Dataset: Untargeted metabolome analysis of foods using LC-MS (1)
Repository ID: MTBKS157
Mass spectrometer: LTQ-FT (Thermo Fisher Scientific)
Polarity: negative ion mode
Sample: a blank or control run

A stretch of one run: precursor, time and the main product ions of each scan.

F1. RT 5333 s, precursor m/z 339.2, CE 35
mz,intensity
321.2,100
323.3,50
182.9,13
295.3,9
322.1,8
311.2,7
275.4,6
277.5,6
303.0,5
267.3,4
281.1,4
293.4,3
312.0,3
297.5,2
245.1,2
285.1,2
271.4,2
307.3,2

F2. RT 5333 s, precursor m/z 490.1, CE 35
mz,intensity
454.3,100
443.3,12
444.2,12
455.5,7
445.4,5
482.1,5
472.3,5
446.2,3
452.3,3
480.5,3
218.9,3
385.6,3
471.3,3
473.2,3
442.5,2
462.1,2
379.1,2
428.2,2

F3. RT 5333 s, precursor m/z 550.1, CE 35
mz,intensity
219.9,100
454.2,70
455.2,26
201.8,19
514.3,15
505.1,13
533.5,12
515.4,9
534.9,8
504.3,5
478.0,5
541.9,4
498.4,4
532.2,3
203.0,3
220.7,3
535.5,3
519.9,3

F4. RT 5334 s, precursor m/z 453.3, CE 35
mz,intensity
407.4,100
435.2,15
409.4,8
200.9,7
436.1,4
439.2,3
383.0,2
418.1,2
410.4,2
405.1,2
395.3,1
216.1,1
255.1,1
363.1,1
417.2,1

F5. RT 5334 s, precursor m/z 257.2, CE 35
mz,intensity
239.2,100
211.3,36
213.0,20
221.1,14
241.2,9
198.9,5
240.1,5
197.2,5
228.1,5
220.0,5
168.9,4
225.1,3
209.0,3
195.0,3
213.9,3
229.3,2
144.1,2
230.2,2

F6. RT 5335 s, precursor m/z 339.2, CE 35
mz,intensity
321.2,100
323.2,48
322.0,10
295.1,9
183.0,9
271.2,4
296.2,4
149.1,2
275.2,2
129.1,2
252.9,2
255.2,1
197.1,1
307.3,1
183.9,1
259.4,1
299.0,1
159.1,1

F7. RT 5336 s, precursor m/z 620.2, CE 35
mz,intensity
574.3,100
602.3,17
601.5,14
524.2,13
584.3,9
556.3,8
486.1,6
611.7,5
243.8,4
407.6,4
527.9,3
290.0,3
368.2,3
603.1,3
464.3,3
479.1,3
592.0,3
506.1,2

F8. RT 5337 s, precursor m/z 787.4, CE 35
mz,intensity
456.3,100
457.2,34
750.9,15
741.4,15
455.2,12
759.6,10
751.8,9
628.1,6
763.8,6
696.9,6
768.9,6
749.5,6
722.2,5
707.4,5
754.8,5
442.3,4
440.2,4
454.1,4

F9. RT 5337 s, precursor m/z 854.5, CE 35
mz,intensity
809.3,100
525.2,22
808.4,17
524.3,16
836.7,15
819.1,11
832.3,7
552.4,6
791.4,5
792.8,5
707.2,4
840.2,4
699.3,4
758.7,4
585.4,3
555.3,3
523.5,3
807.0,2

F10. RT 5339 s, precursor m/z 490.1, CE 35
mz,intensity
454.3,100
443.2,13
444.2,9
446.5,6
399.1,5
473.6,4
471.6,4
452.5,3
447.3,3
472.4,3
403.1,3
431.5,2
418.3,2
401.3,2
410.1,2
274.1,2
445.4,2
342.6,2

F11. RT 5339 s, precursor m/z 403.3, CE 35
mz,intensity
385.2,100
359.2,41
357.1,40
387.3,39
339.4,21
303.3,18
393.7,15
365.4,10
314.4,9
373.4,8
399.4,8
147.1,7
325.0,6
361.3,6
151.0,6
149.1,5
233.2,5
321.3,5

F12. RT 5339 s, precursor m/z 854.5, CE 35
mz,intensity
809.2,100
479.5,21
525.0,13
836.8,13
554.5,13
556.3,10
478.4,8
819.7,8
507.4,7
791.8,7
725.5,7
837.5,7
543.0,5
810.0,5
833.7,4
411.2,4
410.2,4
557.4,4

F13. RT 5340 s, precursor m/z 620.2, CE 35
mz,intensity
574.1,100
524.1,22
601.5,19
602.2,11
447.3,7
557.2,7
321.0,7
319.9,6
506.3,6
550.7,5
560.6,5
541.3,5
289.8,5
584.4,5
488.3,4
575.4,4
284.8,4
297.5,4

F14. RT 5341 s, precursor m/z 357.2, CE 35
mz,intensity
339.3,100
341.3,18
297.3,11
313.3,9
299.3,7
323.3,6
215.0,6
285.2,5
229.3,5
271.1,3
187.2,3
257.3,3
176.8,3
298.3,3
321.3,3
340.6,2
315.4,2
329.4,2

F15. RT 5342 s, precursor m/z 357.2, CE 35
mz,intensity
341.3,100
343.2,6
342.1,1
315.4,1

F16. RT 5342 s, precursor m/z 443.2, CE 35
mz,intensity
387.4,100
353.3,68
425.5,66
424.6,30
293.1,29
323.7,20
369.3,18
407.3,15
235.1,12
398.4,11
399.4,10
339.3,10
419.6,10
285.2,10
305.3,10
159.7,8
261.3,8
371.5,8

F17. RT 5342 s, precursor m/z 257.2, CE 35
mz,intensity
239.2,100
211.2,36
241.1,23
221.3,16
213.2,15
195.1,10
199.2,9
243.1,4
237.1,3
257.0,3
215.3,3
242.4,3
214.2,3
177.0,3
179.2,2
183.3,2
226.9,2
163.1,2

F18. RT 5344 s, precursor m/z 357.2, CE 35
mz,intensity
339.3,100
341.3,20
323.1,7
313.4,6
311.3,5
297.2,4
285.3,4
299.2,4
287.4,3
257.2,3
315.5,3
171.2,3
185.1,3
340.7,3
227.1,3
321.2,2
263.3,2
329.2,2

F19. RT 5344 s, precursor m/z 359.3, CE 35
mz,intensity
341.3,100
340.7,6
343.2,5
315.2,2
342.2,2
299.3,1
339.5,1

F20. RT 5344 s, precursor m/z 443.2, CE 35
mz,intensity
387.3,100
353.2,97
425.2,95
397.1,43
389.4,30
426.0,30
407.4,29
388.5,21
399.5,19
293.1,19
339.2,15
408.3,15
357.2,14
424.4,12
215.2,12
245.3,11
324.0,11
349.1,10

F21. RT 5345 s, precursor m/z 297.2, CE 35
mz,intensity
253.3,100
279.2,54
262.0,35
196.9,7
250.9,6
225.2,6
233.2,6
182.8,5
280.0,5
293.1,3
254.3,3
297.3,3
261.0,3
260.0,3
235.3,2
209.2,2
237.4,2
185.2,2

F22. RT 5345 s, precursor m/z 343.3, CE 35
mz,intensity
325.3,100
299.1,18
327.3,9
307.1,5
311.4,5
301.3,3
263.0,3
271.3,3
297.9,3
283.4,2
207.3,2
326.2,2
343.4,2
293.4,2
309.0,2
296.9,1
285.3,1
211.3,1

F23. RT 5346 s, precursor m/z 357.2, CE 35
mz,intensity
339.3,100
341.3,23
323.2,9
313.2,8
299.3,5
311.3,4
271.4,4
285.2,3
229.1,3
297.3,3
315.2,3
257.1,2
321.3,2
171.1,2
243.2,2
325.3,2
187.1,1
342.2,1

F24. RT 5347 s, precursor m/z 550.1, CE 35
mz,intensity
454.2,100
219.9,56
514.3,22
201.9,17
541.4,17
532.3,13
531.3,13
503.4,9
504.9,9
513.3,7
535.4,3
218.0,3
528.0,2
523.5,2
462.2,2
506.2,2
533.1,2
423.3,2

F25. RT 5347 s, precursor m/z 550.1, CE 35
mz,intensity
456.3,100
221.9,81
506.5,69
219.8,52
534.4,35
533.6,33
455.2,19
515.5,19
168.9,16
507.4,15
543.2,13
537.3,12
293.8,11
524.4,11
283.0,11
330.5,10
510.1,10
463.2,10

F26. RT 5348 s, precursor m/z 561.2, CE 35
mz,intensity
515.3,100
551.5,27
543.2,27
542.3,25
415.0,24
514.2,20
361.3,17
464.0,16
313.0,12
471.1,11
465.2,11
335.2,10
517.3,10
261.8,9
544.4,8
493.1,7
526.4,7
307.0,7

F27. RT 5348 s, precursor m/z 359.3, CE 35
mz,intensity
341.3,100
343.3,5
342.3,2
315.2,1

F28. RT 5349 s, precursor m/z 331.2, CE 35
mz,intensity
313.2,100
251.4,19
285.2,13
268.1,9
253.4,9
269.0,8
287.3,7
314.1,6
295.2,6
184.3,4
303.2,3
255.2,3
158.9,2
231.3,2
289.6,2
310.2,1
146.8,1
233.4,1

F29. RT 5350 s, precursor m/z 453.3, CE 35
mz,intensity
407.4,100
435.2,14
200.8,5
409.4,3
391.3,3
417.2,2
434.4,2
369.1,2
363.1,2
396.3,1
418.0,1
389.5,1

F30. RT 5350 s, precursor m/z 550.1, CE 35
mz,intensity
454.2,100
219.8,99
514.1,37
531.5,31
201.8,29
532.2,22
503.8,13
542.2,12
505.7,11
512.3,10
532.9,9
336.1,7
504.4,6
473.3,5
490.1,5
482.1,4
444.6,4
403.0,4
